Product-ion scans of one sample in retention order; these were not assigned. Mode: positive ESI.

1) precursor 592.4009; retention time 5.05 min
124.9997 411
189.1098 364
227.1266 999
229.1452 353
243.1056 388
281.3259 376
295.2292 458
400.2478 370
401.2242 405
417.2402 494
439.2744 505
537.3412 394
557.2938 353
558.3621 400

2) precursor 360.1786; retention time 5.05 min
85.0287 326
155.1020 303
159.0760 421
163.0764 999
165.1249 314
175.0694 292
229.0448 326
246.1184 309
252.0417 292
255.2435 314
256.2534 303
298.1483 286
340.2149 326
341.1946 331

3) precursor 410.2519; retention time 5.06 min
122.1072 787
135.0812 954
163.1065 742
183.1030 711
185.1315 802
247.0830 757
249.1246 878
251.1556 681
281.1826 621
302.9248 908
307.2338 999
353.1918 681
380.2231 772
391.1975 636

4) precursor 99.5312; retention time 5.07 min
88.0281 439
97.0087 700
97.0275 999

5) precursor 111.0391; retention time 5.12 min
87.0052 935
88.0224 781
96.0068 589
98.0255 909
99.9579 166
100.0354 999

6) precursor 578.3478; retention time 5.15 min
165.1044 495
218.1040 495
227.1322 475
254.8519 543
326.2696 999
361.2357 534
371.2372 475
401.2122 495
446.2963 485
473.7430 534
483.1089 485
519.2885 640
533.3406 659
575.3735 659

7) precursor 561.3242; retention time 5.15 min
107.0846 912
123.0867 926
126.0978 782
283.1928 767
293.0352 970
305.8311 970
315.2119 854
340.8568 955
361.2018 999
383.2603 825
419.2329 854
495.8633 782
518.1261 869
558.3963 926

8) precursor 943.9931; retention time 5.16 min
99.0478 235
132.9846 258
183.1057 289
273.1111 289
357.1256 218
465.3607 235
493.2949 271
511.2487 213
517.2896 253
773.2539 235
783.3140 240
836.5438 231
905.6042 258
943.9890 999

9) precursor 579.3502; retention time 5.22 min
122.0700 396
127.1134 389
143.1105 436
156.9546 469
171.0968 483
190.9020 456
190.9545 697
270.9178 402
321.9074 463
331.2223 503
381.1814 396
398.0056 490
545.4186 402
577.3339 999

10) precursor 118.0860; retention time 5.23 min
79.0182 178
118.0849 999

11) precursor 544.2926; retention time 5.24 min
155.1071 357
177.1324 321
213.1650 440
275.1301 999
277.1306 345
282.1970 410
285.1870 339
341.2022 339
378.8601 315
441.2255 327
443.0019 410
473.3541 327
505.3106 333
507.3593 369

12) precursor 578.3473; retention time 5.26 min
97.1046 592
125.0975 574
153.0860 574
189.1114 647
193.1194 999
193.7968 583
261.1070 721
271.2090 592
325.1110 638
345.1277 749
352.2549 768
363.2640 574
370.2307 574
567.3813 574

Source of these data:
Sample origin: Homo sapiens
MS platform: maXis
Method: C18 positive ESI, maXis Q-TOF
Time: week 9
Clinical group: healthy
Material: skin swab, Face
Treatment: personal products resumed
Study: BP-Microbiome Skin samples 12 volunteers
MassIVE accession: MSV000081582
